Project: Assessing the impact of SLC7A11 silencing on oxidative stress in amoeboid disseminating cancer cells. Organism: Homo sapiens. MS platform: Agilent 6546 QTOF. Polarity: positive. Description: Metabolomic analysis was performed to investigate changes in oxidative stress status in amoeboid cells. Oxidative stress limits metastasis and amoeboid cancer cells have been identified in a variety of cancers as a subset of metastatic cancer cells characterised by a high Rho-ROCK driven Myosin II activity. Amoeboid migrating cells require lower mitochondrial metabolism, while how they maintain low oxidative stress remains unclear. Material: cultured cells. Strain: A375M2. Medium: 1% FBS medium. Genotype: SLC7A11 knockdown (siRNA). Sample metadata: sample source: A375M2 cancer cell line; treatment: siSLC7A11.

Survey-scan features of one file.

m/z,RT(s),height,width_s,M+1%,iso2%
1214.544,716,7.2e3,5,-,-
1294.601,716,7.0e3,6,-,-
1206.551,716,6.8e3,4,-,-
1062.429,716,6.0e3,10,-,-
1050.553,717,2.0e4,5,63,-
1120.122,717,1.8e4,6,113,-
1123.255,717,1.8e4,7,-,-
1050.173,717,1.6e4,6,77,-
1201.689,717,1.6e4,7,80,-
1203.344,717,1.6e4,8,-,-
1202.054,717,1.5e4,7,61,-
1203.490,717,1.5e4,8,-,-
1123.394,717,1.5e4,9,76,-
1122.981,717,1.5e4,6,-,-
1120.056,717,1.4e4,7,153,-
1124.586,717,1.3e4,6,-,-
1294.450,717,1.3e4,5,-,-
1053.236,717,1.2e4,7,81,-
988.694,717,1.2e4,7,-,-
989.988,717,1.1e4,7,-,-
1292.836,717,1.1e4,7,-,-
1294.225,717,1.0e4,8,-,-
1204.766,717,1.0e4,7,-,-
1124.701,717,1.0e4,7,-,-
1124.723,717,9.9e3,4,-,-
1292.217,717,9.7e3,6,-,-
1122.256,717,9.2e3,5,-,-
1123.510,717,9.1e3,7,-,-
1294.524,717,9.0e3,7,-,-
1204.622,717,9.0e3,4,-,-
1204.980,717,8.6e3,9,-,-
988.872,717,8.5e3,7,-,-
1065.420,717,8.3e3,8,-,-
1295.983,717,8.0e3,4,-,-
1124.780,717,8.0e3,7,-,-
1203.845,717,7.9e3,5,92,-
991.160,717,7.8e3,6,-,-
1132.250,717,7.7e3,7,-,-
1400.066,717,7.4e3,4,-,-
1136.514,717,7.3e3,7,-,-
1136.311,717,7.1e3,6,-,-
1054.864,717,6.8e3,7,-,-
1134.933,717,6.4e3,5,-,-
1120.652,718,1.5e4,7,-,-
1201.907,718,1.5e4,8,48,-
1050.373,718,1.4e4,6,-,-
1200.626,718,1.1e4,10,-,-
1053.311,718,1.0e4,5,-,-
1124.651,718,1.0e4,5,-,-
1051.628,718,9.3e3,9,-,-
1295.758,718,8.6e3,5,-,-
1050.122,718,8.6e3,5,169,-
1296.063,718,8.0e3,6,-,-
1122.863,718,7.4e3,7,-,-
1217.549,718,7.0e3,6,-,-
244.154,719,2.0e4,5,-,-
335.208,719,1.1e4,4,-,-
1054.418,719,8.2e3,8,-,-
1058.051,719,6.8e3,7,-,-
1209.133,720,6.4e3,6,-,-
279.117,722,1.0e4,6,-,-
537.389,722,5.2e3,7,-,-
372.149,724,1.9e4,5,-,-
335.095,724,1.3e4,6,-,-
103.053,724,1.3e4,4,-,-
130.064,724,1.0e4,4,-,-
104.048,724,8.6e3,4,-,-
246.932,725,6.3e3,10,-,-
450.807,730,5.8e3,8,-,-
881.434,732,5.7e3,7,-,-
881.580,732,4.9e3,11,-,-
331.205,733,2.0e4,12,-,-
922.012,733,5.4e3,11,-,-
1012.740,738,7.1e3,13,-,-
921.996,738,6.4e3,12,-,-
937.988,739,7.5e3,5,-,-
934.679,739,7.0e3,9,-,-
936.831,739,5.6e3,8,-,-
916.529,740,1.2e4,7,-,-
992.915,740,1.2e4,8,-,-
934.767,740,9.9e3,9,-,-
851.058,740,9.8e3,4,-,-
982.154,740,7.3e3,6,-,-
1191.284,740,7.2e3,4,-,-
982.404,740,7.0e3,6,-,-
868.136,740,6.8e3,6,-,-
1029.059,740,6.2e3,8,-,-
992.740,741,1.4e4,8,-,-
992.655,741,1.3e4,11,-,-
916.608,741,1.1e4,6,-,-
1082.804,741,1.1e4,9,-,-
916.688,741,9.6e3,4,-,-
342.344,741,9.4e3,4,-,-
1082.894,741,9.4e3,7,-,-
992.488,741,9.0e3,7,135,-
1083.075,741,8.5e3,6,-,-
1083.164,741,8.4e3,6,-,-
916.837,741,8.3e3,6,-,-
852.708,741,8.2e3,7,-,-
916.755,741,7.9e3,7,-,-
1104.622,741,7.2e3,9,-,-
919.838,741,7.1e3,6,-,-
982.322,741,6.5e3,6,-,-
918.299,741,6.2e3,4,-,-
1014.574,741,5.9e3,10,-,-
377.214,742,2.0e4,6,-,-
992.905,742,1.0e4,8,-,-
916.297,742,1.0e4,5,-,-
916.382,742,9.6e3,5,-,-
916.676,742,8.9e3,9,-,-
1082.987,742,8.7e3,8,-,-
994.484,742,8.7e3,7,-,-
1082.717,742,8.6e3,10,-,-
918.148,742,8.4e3,8,-,-
851.140,742,7.6e3,5,-,-
851.209,742,6.5e3,5,-,-
1191.091,742,6.1e3,5,-,-
916.372,743,1.3e4,6,-,-
992.990,743,1.1e4,6,-,-
1012.492,743,8.9e3,5,-,-
994.659,743,7.1e3,8,-,-
1003.409,744,7.2e3,4,-,-
934.606,744,7.1e3,13,-,-
1002.988,744,6.3e3,5,-,-
918.217,744,5.8e3,6,-,-
482.267,745,1.6e4,4,-,-
1003.075,745,8.1e3,6,-,-
460.285,746,2.1e4,4,-,-
1157.696,747,9.9e3,16,182,-
1026.223,747,8.5e3,11,174,-
949.208,747,7.5e3,13,-,-
1024.930,748,2.3e4,11,-,-
1138.254,748,2.1e4,14,120,-
1460.612,748,1.8e4,14,-,-
176.141,748,1.8e4,4,-,-
322.176,748,1.8e4,4,-,-
1023.036,748,1.7e4,16,-,-
1042.128,748,1.5e4,11,-,-
930.032,748,1.5e4,12,-,-
1024.849,748,1.5e4,10,-,-
1140.475,748,1.5e4,14,112,-
350.166,748,1.4e4,5,-,-
1140.696,748,1.4e4,14,-,-
931.389,748,1.4e4,10,-,-
1042.234,748,1.3e4,9,-,-
930.122,748,1.3e4,10,-,-
1138.920,748,1.3e4,14,-,-
1043.920,748,1.3e4,6,-,-
945.661,748,1.2e4,11,-,-
1302.652,748,1.2e4,12,-,-
1026.325,748,1.1e4,12,132,-
1043.816,748,1.1e4,6,92,-
1026.622,748,1.0e4,14,114,-
305.109,748,1.0e4,4,-,-
1304.399,748,9.4e3,18,123,-
1307.274,748,8.7e3,13,-,-
1135.966,748,8.6e3,6,-,-
1136.299,748,8.4e3,8,100,-
933.573,748,7.9e3,8,-,-
1042.629,748,7.6e3,17,-,-
1282.397,748,7.2e3,7,167,-
1042.024,748,7.0e3,12,201,-
1142.795,748,6.7e3,8,114,-
949.297,748,6.3e3,10,-,-
1460.188,749,2.1e4,14,-,-
931.665,749,2.0e4,12,-,-
1138.701,749,2.0e4,15,-,-
1155.366,749,2.0e4,10,114,-
931.577,749,1.9e4,11,-,-
1277.413,749,1.9e4,12,113,-
1460.043,749,1.9e4,15,39,-
1040.229,749,1.8e4,13,-,-
1140.582,749,1.6e4,12,-,-
852.197,749,1.6e4,8,-,-
1042.326,749,1.5e4,11,-,-
1140.364,749,1.5e4,12,48,-
1157.916,749,1.5e4,12,105,-
931.836,749,1.4e4,7,46,49
1042.428,749,1.4e4,12,-,-
1138.142,749,1.4e4,12,170,-
1136.701,749,1.4e4,18,-,-
1158.143,749,1.3e4,12,-,-
1300.176,749,1.3e4,11,-,-
945.755,749,1.2e4,13,-,-
852.115,749,1.2e4,9,68,-
1485.180,749,1.2e4,14,-,-
933.665,749,1.1e4,15,-,-
1175.022,749,1.1e4,11,-,-
1322.026,749,1.1e4,10,-,-
1304.772,749,1.1e4,11,89,-
1046.115,749,1.0e4,8,-,-
945.481,749,1.0e4,14,-,-
933.478,749,1.0e4,11,-,-
945.570,749,1.0e4,5,-,-
1039.820,749,9.9e3,15,-,-
1459.753,749,9.9e3,7,126,-
1159.583,749,9.5e3,13,114,-
1025.046,749,9.3e3,12,-,-
1280.284,749,9.3e3,16,-,-
1040.527,749,9.2e3,10,-,-
852.530,749,9.0e3,10,-,-
1046.319,749,8.8e3,15,-,-
1321.895,749,8.8e3,17,-,-
1060.123,749,8.7e3,6,-,-
1463.614,749,8.6e3,9,-,-
949.573,749,8.6e3,8,-,-
1025.337,749,8.2e3,7,-,-
1155.137,749,8.1e3,13,294,-
1141.256,749,7.9e3,15,-,-
1039.724,749,7.9e3,14,-,-
1327.268,749,7.8e3,7,-,-
947.751,749,7.7e3,11,-,-
933.388,749,7.7e3,12,-,-
1040.632,749,7.6e3,15,-,-
1491.170,749,7.5e3,9,-,-
1485.881,749,7.5e3,8,-,-
1042.613,749,7.3e3,9,-,-
1182.240,749,7.1e3,8,-,-
1282.918,749,7.1e3,18,-,-
1162.020,749,7.0e3,10,130,-
1488.610,749,6.9e3,19,-,-
1026.028,749,6.9e3,9,181,-
1140.155,749,6.8e3,13,-,-
1277.289,749,6.8e3,13,-,-
1046.421,749,6.8e3,5,-,-
933.493,749,6.7e3,4,-,-
949.478,749,6.4e3,13,-,-
1488.891,749,6.0e3,8,-,-
1042.721,749,6.0e3,14,-,-
1184.018,749,5.9e3,15,-,-
1155.472,750,2.2e4,11,-,-
1135.592,750,2.0e4,12,281,-
1022.131,750,2.0e4,12,63,-
929.395,750,1.9e4,12,-,-
1040.029,750,1.9e4,12,-,-
1039.926,750,1.8e4,10,70,-
931.483,750,1.7e4,13,-,-
1300.285,750,1.7e4,15,-,-
1280.546,750,1.7e4,10,-,-
1485.313,750,1.6e4,11,-,-
1302.527,750,1.5e4,12,-,-
1280.409,750,1.5e4,12,88,-
1459.889,750,1.5e4,9,70,-
852.280,750,1.5e4,14,-,-
1459.904,750,1.4e4,13,72,-
931.850,750,1.4e4,15,-,-
1280.526,750,1.4e4,15,-,-
1304.526,750,1.4e4,14,85,-
1304.653,750,1.3e4,15,80,-
1042.222,750,1.3e4,14,-,-
1159.684,750,1.3e4,16,70,-
1025.129,750,1.2e4,13,-,-
1282.538,750,1.2e4,12,100,-
931.935,750,1.2e4,16,-,-
929.301,750,1.1e4,12,-,-
1300.399,750,1.1e4,12,-,-
1141.042,750,1.1e4,16,-,-
1305.018,750,1.1e4,9,90,-
1160.020,750,1.1e4,9,135,-
1160.363,750,9.8e3,18,-,-
1044.222,750,9.6e3,10,-,-
1321.647,750,9.6e3,13,90,-
1179.466,750,9.2e3,12,-,-
1302.403,750,9.2e3,10,82,-
1299.406,750,9.1e3,12,120,-
1485.897,750,9.1e3,15,-,-
1177.581,750,9.1e3,14,-,-
1162.583,750,8.9e3,12,-,-
1158.242,750,8.8e3,16,-,-
947.665,750,8.7e3,14,-,-
1305.140,750,8.7e3,10,-,-
933.295,750,8.7e3,5,-,-
1485.619,750,8.6e3,20,-,-
1158.476,750,8.6e3,15,93,99
1044.024,750,8.4e3,16,97,-
1463.470,750,8.4e3,5,-,-
1022.034,750,8.4e3,15,-,-
945.936,750,7.7e3,9,-,-
1043.720,750,7.5e3,13,108,-
947.845,750,7.4e3,12,-,-
1142.687,750,7.3e3,8,120,-
1162.800,750,7.3e3,7,-,-
1162.921,750,7.2e3,4,-,-
1177.687,750,7.2e3,13,-,-
933.201,750,7.2e3,19,-,-
1302.280,750,7.0e3,14,129,-
1142.921,750,6.9e3,13,136,-
1182.564,750,6.7e3,11,-,-
1490.888,750,6.4e3,12,-,-
1491.309,750,6.0e3,8,-,-
1278.412,751,2.3e4,17,-,-
1460.469,751,2.1e4,15,-,-
1280.658,751,1.8e4,12,-,-
1485.466,751,1.7e4,13,-,-
1024.429,751,1.6e4,17,-,-
931.755,751,1.6e4,16,-,-
1140.919,751,1.5e4,12,-,-
1155.252,751,1.5e4,14,169,-
1485.327,751,1.5e4,9,-,-
1299.531,751,1.5e4,9,158,-
1282.780,751,1.4e4,11,85,-
1460.750,751,1.4e4,12,-,-
1141.029,751,1.3e4,10,-,-
1157.804,751,1.3e4,11,-,-
1138.607,751,1.3e4,15,-,-
1175.136,751,1.2e4,13,-,-
932.032,751,1.1e4,6,81,-
1485.749,751,1.1e4,13,-,-
1283.401,751,1.1e4,10,-,-
1485.607,751,1.1e4,8,-,-
945.576,751,1.1e4,12,-,-
1282.661,751,1.1e4,14,116,-
1025.230,751,1.1e4,15,-,-
1280.423,751,1.1e4,16,123,-
1141.244,751,1.1e4,5,-,-
1139.917,751,1.0e4,8,128,-
1135.476,751,1.0e4,12,-,-
1282.410,751,9.7e3,12,124,-
1026.428,751,9.7e3,14,115,-
933.117,751,9.6e3,13,-,-
947.576,751,9.6e3,6,-,-
1281.034,751,9.5e3,13,-,-
1164.915,751,9.3e3,11,-,-
852.452,751,9.0e3,18,-,-
1321.768,751,8.6e3,14,-,-
1303.036,751,8.3e3,9,-,-
930.218,751,8.3e3,10,-,-
1485.342,751,8.3e3,6,-,-
1491.456,751,8.3e3,10,-,-
854.196,751,8.0e3,18,-,-
947.934,751,7.7e3,7,-,-
1463.332,751,7.5e3,13,-,-
1485.045,751,7.4e3,10,-,-
1043.730,751,7.2e3,15,114,-
1181.689,751,7.0e3,9,-,-
1028.626,751,6.9e3,6,-,-
1162.905,751,6.9e3,8,-,-
1040.127,752,2.1e4,10,-,-
1022.932,752,2.0e4,16,-,-
1299.659,752,1.9e4,14,36,-
1460.484,752,1.6e4,15,-,-
1280.535,752,1.6e4,9,-,-
1025.030,752,1.6e4,15,-,-
1140.814,752,1.5e4,10,-,-
1159.800,752,1.4e4,13,-,-
1282.650,752,1.2e4,17,93,-
1460.061,752,1.1e4,20,-,-
1304.904,752,1.1e4,15,-,-
1278.654,752,1.1e4,12,-,-
1179.353,752,1.1e4,9,-,-
1142.586,752,1.0e4,11,-,-
1321.784,752,1.0e4,14,-,-
1044.123,752,9.7e3,12,83,-
1321.912,752,9.5e3,13,-,-
933.213,752,9.1e3,13,-,-
1138.031,752,8.8e3,14,-,-
1303.024,752,8.7e3,8,-,-
852.028,752,8.7e3,10,149,-
1181.796,752,8.7e3,8,-,-
1307.527,752,8.3e3,8,-,-
947.479,752,8.1e3,8,-,-
1463.322,752,7.9e3,8,-,-
1485.765,752,7.9e3,16,-,-
1164.692,752,7.6e3,12,-,-
1485.032,752,7.2e3,11,-,-
1045.926,752,7.1e3,7,-,-
1046.525,752,6.5e3,15,-,-
929.316,752,6.4e3,8,-,-
1280.160,752,5.9e3,12,117,-
1062.024,752,5.8e3,7,-,-
1040.328,753,1.9e4,14,-,-
1138.264,753,1.8e4,8,-,-
1140.026,753,1.1e4,14,67,-
930.043,753,1.0e4,9,-,-
1143.145,753,9.8e3,6,-,-
1282.788,753,8.5e3,15,-,-
1485.194,753,8.4e3,22,-,-
1326.642,753,8.1e3,12,99,-
1156.153,753,7.8e3,11,-,-
1162.135,753,7.6e3,22,-,-
1175.351,753,7.6e3,10,-,-
1299.419,753,7.4e3,7,-,-
1182.129,753,7.3e3,9,-,-
1307.401,753,7.3e3,14,-,-
1280.788,754,1.6e4,12,-,-
1140.141,754,1.3e4,13,-,-
1043.927,754,1.1e4,9,-,-
1160.124,754,1.1e4,10,-,-
1278.675,754,9.0e3,6,-,-
1158.360,754,9.0e3,14,-,-
1156.041,754,8.9e3,16,-,-
1025.146,754,8.9e3,10,-,-
1160.033,754,8.8e3,13,164,-
1039.937,754,8.4e3,21,118,-
929.402,755,1.3e4,10,-,-
852.201,755,9.0e3,10,-,-
931.394,755,6.9e3,16,-,-
1029.125,755,6.9e3,9,-,-
1135.572,756,1.3e4,8,-,-
945.848,756,9.5e3,9,-,-
